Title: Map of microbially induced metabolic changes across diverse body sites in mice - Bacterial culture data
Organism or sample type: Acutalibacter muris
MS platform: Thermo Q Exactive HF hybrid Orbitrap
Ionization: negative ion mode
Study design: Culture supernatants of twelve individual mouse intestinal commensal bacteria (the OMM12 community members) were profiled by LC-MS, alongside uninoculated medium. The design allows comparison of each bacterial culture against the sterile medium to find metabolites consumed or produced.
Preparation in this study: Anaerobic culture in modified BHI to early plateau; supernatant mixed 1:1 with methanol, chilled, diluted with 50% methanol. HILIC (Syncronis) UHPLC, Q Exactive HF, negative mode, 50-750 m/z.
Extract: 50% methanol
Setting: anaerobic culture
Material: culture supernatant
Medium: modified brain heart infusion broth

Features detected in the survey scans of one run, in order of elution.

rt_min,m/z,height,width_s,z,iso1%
5.23,102.027,4.4e4,10,-,-
5.23,157.061,4.3e4,6,-,-
5.23,129.018,3.4e4,3,-,-
5.23,337.124,2.9e4,3,-,-
5.23,455.213,2.2e4,4,-,-
5.23,104.953,2.1e4,31,-,-
5.23,133.991,1.9e4,8,-,-
5.23,218.012,1.8e4,3,-,-
5.23,189.040,1.7e4,6,-,-
5.23,111.020,1.6e4,99,-,-
5.23,256.129,1.5e4,6,-,-
5.23,181.062,1.5e4,8,-,-
5.23,160.923,1.3e4,8,-,-
5.23,547.166,1.3e4,8,-,-
5.23,180.061,1.3e4,8,-,-
5.23,99.008,1.3e4,19,-,-
5.23,201.070,1.2e4,14,-,-
5.25,366.107,4.0e4,9,-,-
5.25,179.099,3.8e4,7,-,-
5.25,240.050,3.7e4,3,-,-
5.25,165.040,3.5e4,10,-,-
5.25,188.932,2.8e4,40,-,-
5.25,185.949,2.7e4,3,-,-
5.25,89.040,2.3e4,11,-,-
5.25,225.123,2.2e4,10,-,-
5.25,239.996,2.1e4,3,-,-
5.25,272.124,1.6e4,8,-,-
5.25,429.179,1.4e4,3,-,-
5.25,332.107,1.4e4,13,-,-
5.25,214.071,1.3e4,8,-,-
5.25,182.056,1.3e4,6,-,-
5.25,223.045,1.2e4,14,-,-
5.25,196.946,1.1e4,20,-,-
5.26,455.249,2.6e4,5,1,25
5.26,114.056,1.2e4,13,-,-
5.27,342.165,1.1e5,5,1,13
5.27,320.074,4.9e4,72,-,-
5.27,310.064,3.5e4,6,-,-
5.27,222.043,2.3e4,5,-,-
5.27,177.040,2.0e4,21,-,-
5.27,321.108,1.2e4,4,-,-
5.27,181.994,1.1e4,3,-,-
5.27,187.072,1.1e4,7,-,-
5.28,422.140,3.2e4,5,-,-
5.28,334.116,1.5e4,5,-,-
5.29,278.069,1.9e4,5,-,-
5.29,192.033,1.1e4,7,-,-
5.30,207.050,5.4e4,18,-,-
5.31,383.192,2.6e4,4,-,-
5.31,220.082,1.2e4,6,-,-
5.32,162.838,1.0e5,10,-,-
5.32,256.058,2.9e4,6,-,-
5.32,180.899,2.7e4,38,-,-
5.32,266.087,2.3e4,7,-,-
5.32,356.145,1.9e4,5,-,-
5.32,283.077,1.7e4,6,-,-
5.32,263.102,1.7e4,7,-,-
5.32,432.028,1.2e4,19,-,-
5.33,390.165,2.9e4,4,1,22
5.33,164.835,2.9e4,10,-,-
5.33,226.035,2.6e4,8,-,-
5.33,191.928,1.1e4,46,-,-
5.33,189.857,1.1e4,8,-,-
5.35,346.139,9.8e4,3,1,16
5.35,160.841,9.6e4,10,-,-
5.35,441.234,8.7e4,6,1,21
5.35,194.923,7.0e4,31,-,-
5.35,166.054,5.4e4,85,-,-
5.35,404.181,3.9e4,4,1,23
5.35,254.066,3.5e4,7,-,-
5.35,258.915,2.9e4,33,-,-
5.35,187.860,2.0e4,9,-,-
5.35,183.847,1.9e4,7,-,-
5.35,579.244,1.7e4,4,1,36
5.35,136.894,1.7e4,18,-,-
5.35,249.805,1.4e4,10,-,-
5.36,218.066,7.6e4,6,1,9
5.36,332.099,4.8e4,30,1,10
5.36,356.254,4.8e4,4,1,18
5.36,164.057,2.0e4,4,-,-
5.36,374.129,1.5e4,29,-,-
5.36,305.098,1.5e4,6,-,-
5.36,150.916,1.1e4,26,-,-
5.37,102.956,6.9e4,33,-,-
5.37,180.972,4.7e4,19,-,-
5.37,625.300,4.7e4,6,1,33
5.37,277.154,3.0e4,4,-,-
5.37,284.098,2.8e4,74,-,-
5.37,185.949,2.7e4,5,-,-
5.37,179.879,1.1e4,5,-,-
5.38,90.933,7.5e4,12,-,-
5.38,84.990,6.3e4,36,-,-
5.38,398.090,5.5e4,27,1,13
5.38,438.165,4.7e4,4,1,29
5.38,469.228,3.9e4,4,1,23
5.38,113.988,2.7e4,35,-,-
5.38,260.915,2.6e4,20,-,-
5.38,182.874,2.6e4,9,-,-
5.38,182.896,1.1e4,33,-,-
5.39,92.929,2.9e4,17,-,-
5.39,146.982,1.3e4,12,-,-
5.39,115.020,1.3e4,19,-,-
5.39,157.013,1.2e4,8,-,-
5.41,273.108,1.0e5,5,1,9
5.41,217.082,2.6e4,6,-,-
5.41,250.059,1.6e4,6,-,-
5.41,301.139,1.5e4,6,-,-
5.42,196.072,6.1e4,5,-,-
5.42,415.164,2.4e4,4,-,-
5.42,282.069,1.7e4,5,-,-
5.42,260.087,1.5e4,5,-,-
5.42,372.155,1.4e4,4,-,-
5.42,178.814,1.3e4,3,-,-
5.43,111.008,4.5e4,6,-,-
5.43,291.097,3.2e4,6,-,-
5.43,414.161,3.1e4,3,-,-
5.43,442.156,1.3e4,3,-,-
5.43,417.174,1.1e4,4,-,-
5.44,514.192,1.1e5,3,1,28
5.44,421.132,9.0e4,4,-,-
5.44,484.177,7.3e4,5,1,17
5.44,382.100,6.3e4,4,1,17
5.44,298.996,6.3e4,5,-,-
5.44,300.996,5.9e4,5,1,14
5.44,257.030,5.3e4,6,-,-
5.44,345.001,5.2e4,5,1,10
5.44,283.032,5.1e4,5,1,12
5.44,494.176,4.1e4,4,1,27
5.44,201.820,4.1e4,4,-,-
5.44,221.053,3.8e4,6,-,-
5.44,335.046,3.4e4,6,-,-
5.44,595.271,3.0e4,4,1,26
5.44,269.038,3.0e4,6,-,-
5.44,401.129,2.8e4,4,-,-
5.44,463.179,2.7e4,5,-,-
5.44,328.113,2.5e4,5,-,-
5.44,197.807,2.4e4,5,-,-
5.44,498.218,2.1e4,4,-,-
5.44,195.810,2.0e4,6,-,-
5.44,259.027,1.8e4,6,-,-
5.44,350.090,1.8e4,5,-,-
5.44,359.912,1.7e4,4,-,-
5.44,536.174,1.6e4,3,-,-
5.44,455.070,1.6e4,3,-,-
5.44,273.001,1.5e4,5,-,-
5.44,286.139,1.3e4,14,-,-
5.44,339.999,1.3e4,5,-,-
5.44,334.116,1.3e4,4,-,-
5.44,400.147,1.2e4,3,-,-
5.44,258.054,1.1e4,5,-,-
5.44,199.804,1.1e4,5,-,-
5.44,412.988,1.1e4,5,-,-
5.45,155.082,1.1e5,5,1,8
5.45,235.048,1.1e5,5,1,9
5.45,200.069,6.1e4,5,-,-
5.45,345.092,3.9e4,9,-,-
5.45,171.040,3.7e4,12,-,-
5.45,203.818,3.5e4,3,-,-
5.45,326.983,3.4e4,5,-,-
5.45,306.069,2.8e4,5,-,-
5.45,311.085,2.3e4,6,-,-
5.45,293.994,2.1e4,5,-,-
5.45,361.909,1.5e4,4,-,-
5.45,560.234,1.4e4,4,-,-
5.45,289.040,1.3e4,6,-,-
5.45,322.978,1.1e4,5,-,-
5.46,118.050,2.3e4,8,-,-
5.46,381.113,1.2e4,5,-,-
5.47,268.752,1.1e5,6,-,-
5.47,330.111,8.2e4,3,1,15
5.47,180.813,5.7e4,8,-,-
5.47,140.985,2.3e4,24,-,-
5.47,161.056,2.3e4,6,-,-
5.47,344.145,2.0e4,4,-,-
5.47,185.949,1.8e4,3,-,-
5.47,206.788,1.4e4,2,-,-
5.47,629.265,1.1e4,4,-,-
5.49,224.762,1.1e5,4,-,-
5.49,274.056,8.7e4,6,1,10
5.49,220.766,6.3e4,4,-,-
5.49,180.812,5.5e4,8,-,-
5.49,272.748,4.4e4,6,-,-
5.49,311.157,3.1e4,3,-,-
5.49,226.760,2.6e4,4,-,-
5.49,182.810,2.0e4,8,-,-
5.49,443.249,1.6e4,3,-,-
5.49,443.140,1.2e4,5,-,-
5.49,146.906,1.1e4,3,-,-
5.49,148.904,1.1e4,4,-,-
5.50,203.819,1.1e5,6,-,-
5.50,356.127,1.0e5,6,1,16
5.50,305.080,6.8e4,5,1,11
5.50,258.981,6.6e4,6,-,-
5.50,260.979,6.3e4,6,-,-
5.50,328.150,4.4e4,6,1,15
5.50,204.791,3.0e4,6,-,-
5.50,239.139,1.1e4,11,-,-
5.50,296.037,1.1e4,6,-,-
5.51,265.043,4.3e4,4,-,-
5.51,171.029,2.2e4,7,-,-
5.51,206.789,1.8e4,4,-,-
5.51,208.786,1.6e4,5,-,-
5.51,290.102,1.5e4,8,-,-
5.51,185.949,1.5e4,3,-,-
5.52,277.154,1.1e5,3,1,18
5.52,351.092,9.4e4,6,1,12
5.52,185.844,2.2e4,29,-,-
5.52,369.176,2.1e4,4,-,-
5.53,162.838,9.9e4,11,-,-
5.53,160.841,9.3e4,12,-,-
5.53,225.087,3.7e4,34,-,-
5.53,183.847,3.7e4,27,-,-
5.53,164.835,2.3e4,20,-,-
5.53,271.129,1.6e4,7,-,-
5.53,341.063,1.2e4,5,-,-
5.54,139.984,6.6e4,4,-,-
5.54,199.021,5.9e4,17,-,-
5.54,309.069,5.3e4,5,1,13
5.54,222.043,3.3e4,5,-,-
5.54,393.102,2.2e4,5,-,-
5.54,260.022,1.6e4,4,-,-
5.54,87.013,1.4e4,3,-,-
5.54,190.914,1.1e4,4,-,-
5.55,287.123,6.3e4,7,1,15
5.55,270.145,2.8e4,7,-,-
5.55,526.232,2.2e4,5,-,-
5.55,366.090,1.9e4,5,-,-
5.55,87.015,1.5e4,6,-,-
5.55,287.087,1.3e4,9,-,-
5.55,566.281,1.3e4,4,-,-
5.55,233.941,1.1e4,3,-,-
5.57,423.233,2.7e4,4,-,-
5.57,328.186,2.0e4,4,-,-
5.57,388.171,1.8e4,5,-,-
5.57,385.150,1.4e4,5,-,-
5.57,279.147,1.3e4,5,-,-
5.57,188.887,1.2e4,19,-,-
5.58,174.040,5.7e4,7,-,-
5.58,196.072,4.9e4,6,-,-
5.58,87.024,4.2e4,3,-,-
5.58,353.168,3.7e4,5,-,-
5.58,503.213,3.3e4,3,-,-
5.58,331.186,2.6e4,4,-,-
5.58,250.059,2.4e4,5,-,-
5.58,87.014,1.8e4,4,-,-
5.58,87.002,1.7e4,3,-,-
5.58,386.155,1.5e4,3,-,-
5.58,311.048,1.5e4,7,-,-
5.59,105.019,9.5e4,11,-,-
5.59,278.944,4.8e4,15,-,-
5.59,285.081,3.5e4,13,-,-
5.59,374.110,2.9e4,17,-,-
5.59,238.032,1.8e4,17,-,-
5.59,324.080,1.5e4,5,-,-
5.59,430.254,1.5e4,5,-,-
5.59,194.996,1.5e4,5,-,-
5.59,275.951,1.5e4,5,-,-
5.59,299.098,1.2e4,5,-,-
5.60,87.014,2.5e4,10,-,-
5.60,87.003,2.5e4,5,-,-
5.60,188.933,1.8e4,6,-,-
5.61,127.001,9.4e4,36,-,-
5.61,146.964,4.2e4,23,-,-
5.61,83.025,3.9e4,21,-,-
5.61,153.017,1.1e4,5,-,-
5.62,316.959,5.5e4,15,-,-
5.62,318.959,5.2e4,11,-,-
5.62,482.111,2.4e4,15,-,-
5.62,146.959,2.1e4,20,-,-
5.62,390.124,1.8e4,15,-,-
5.62,329.134,1.7e4,5,-,-
5.62,230.959,1.5e4,28,-,-
5.62,232.959,1.3e4,16,-,-
5.62,322.977,1.2e4,14,-,-
5.62,192.944,1.2e4,19,-,-
5.63,227.936,7.3e4,16,-,-
5.63,307.003,6.5e4,13,1,9
5.63,259.092,4.8e4,5,-,-
5.63,392.142,4.4e4,4,1,15
5.63,190.949,3.1e4,22,-,-
5.63,82.946,3.0e4,3,-,-
5.63,306.998,2.4e4,3,-,-
5.63,130.929,1.8e4,4,-,-
5.63,84.943,1.5e4,3,-,-
5.63,295.923,1.5e4,15,-,-
5.63,308.995,1.4e4,5,-,-
5.64,384.946,2.2e4,15,-,-
5.64,215.016,1.2e4,12,-,-
5.64,453.197,1.2e4,4,-,-
5.65,342.165,1.0e5,5,1,17
5.65,190.017,6.8e4,6,-,-
5.65,315.093,2.2e4,5,-,-
5.65,373.113,1.9e4,15,-,-
5.65,320.954,1.8e4,11,-,-
5.65,386.946,1.6e4,11,-,-
5.65,112.040,1.4e4,6,-,-
5.65,289.085,1.2e4,3,-,-
5.65,394.121,1.1e4,3,-,-
5.66,291.097,5.2e4,5,1,16
5.66,236.934,3.4e4,22,-,-
5.66,227.077,2.3e4,5,-,-
5.66,87.003,2.0e4,9,-,-
5.66,190.887,1.5e4,44,-,-
5.66,344.936,1.4e4,17,-,-
5.66,609.286,1.1e4,3,-,-
5.68,264.993,8.3e4,17,-,-
5.68,456.208,4.3e4,4,1,15
5.68,227.049,3.9e4,5,-,-
5.68,188.056,3.4e4,5,-,-
5.68,263.102,2.6e4,5,-,-
5.68,453.208,2.4e4,5,-,-
5.68,368.192,2.3e4,5,-,-
5.68,404.169,2.3e4,5,-,-
5.68,216.050,2.3e4,5,-,-
5.68,88.013,1.5e4,4,-,-
5.68,414.197,1.4e4,4,-,-
5.68,269.075,1.2e4,16,-,-
5.69,425.202,6.0e4,5,1,17
5.69,182.074,3.0e4,14,-,-
5.69,156.877,1.2e4,25,-,-
5.69,156.872,1.1e4,5,-,-
5.70,228.798,4.2e4,30,-,-
5.70,376.150,4.0e4,3,-,-
5.70,425.239,3.5e4,5,-,-
5.71,87.024,5.2e4,3,-,-
5.71,173.056,4.0e4,7,-,-
5.71,171.986,3.8e4,33,-,-
5.71,257.113,3.0e4,6,-,-
5.71,308.983,1.9e4,11,-,-
5.71,87.002,1.8e4,3,-,-
5.71,272.953,1.4e4,20,-,-
5.71,374.990,1.3e4,16,-,-
5.71,186.987,1.1e4,16,-,-
5.71,273.144,1.1e4,19,-,-
5.72,328.150,1.1e5,5,-,-
5.72,234.938,1.0e5,21,-,-
5.72,332.124,9.8e4,4,1,12
5.72,217.047,8.0e4,14,-,-
5.72,163.060,7.8e4,112,-,-
5.72,227.076,6.3e4,13,-,-
5.72,226.799,4.6e4,30,-,-
5.72,440.101,4.0e4,27,1,20
5.72,340.222,2.0e4,4,-,-
5.72,87.014,1.8e4,9,-,-
5.72,322.072,1.7e4,39,-,-
5.72,466.229,1.2e4,4,-,-
5.72,280.967,1.1e4,16,-,-
5.73,219.044,2.6e4,13,-,-
5.73,207.912,2.0e4,25,-,-
5.73,87.002,1.8e4,9,-,-
5.74,472.038,1.3e4,26,-,-
5.74,88.013,1.2e4,16,-,-
5.74,332.980,1.1e4,25,-,-
5.75,194.006,2.0e4,37,-,-
5.75,267.090,1.4e4,10,-,-
5.75,101.980,1.2e4,11,-,-
5.77,87.023,9.8e4,5,-,-
5.77,342.935,3.8e4,21,-,-
5.77,112.051,2.5e4,5,-,-
5.77,204.050,1.8e4,7,-,-
5.77,302.925,1.4e4,14,-,-
5.77,231.941,1.4e4,20,-,-
5.78,308.097,4.4e4,7,-,-
5.78,305.098,2.1e4,7,-,-
5.78,157.025,1.5e4,7,-,-
5.79,256.058,1.1e4,7,-,-
5.80,328.223,1.0e5,6,1,16
5.80,427.218,3.5e4,5,1,20
5.80,162.067,2.7e4,43,-,-
5.80,311.139,2.6e4,4,-,-
5.80,287.113,2.4e4,5,-,-
5.80,362.134,2.1e4,4,-,-
5.80,373.090,1.9e4,5,-,-
5.80,407.139,1.7e4,5,-,-
5.80,355.126,1.6e4,3,-,-
5.80,417.095,1.4e4,4,-,-
5.80,254.012,1.3e4,5,-,-
5.80,337.150,1.2e4,5,-,-
5.81,459.317,8.2e4,3,1,26
5.81,249.134,7.0e4,5,1,14
5.81,411.233,5.8e4,5,1,19
5.81,317.170,5.3e4,4,1,13
5.81,265.131,5.2e4,4,-,-
5.81,329.079,4.7e4,4,-,-
5.81,230.152,3.1e4,4,-,-
5.81,261.108,3.1e4,5,-,-
5.81,515.236,2.4e4,3,-,-
5.81,336.152,2.2e4,4,-,-
5.81,331.079,2.1e4,5,-,-
5.81,514.260,2.1e4,5,-,-
5.81,355.027,2.1e4,5,-,-
5.81,270.145,2.0e4,8,-,-
5.81,313.116,2.0e4,4,-,-
5.81,273.108,2.0e4,4,-,-
5.81,344.057,1.6e4,5,-,-
5.81,267.128,1.6e4,4,-,-
5.81,365.129,1.5e4,4,-,-
5.81,371.089,1.5e4,7,-,-
5.81,481.298,1.4e4,3,-,-
5.81,185.165,1.1e4,4,-,-
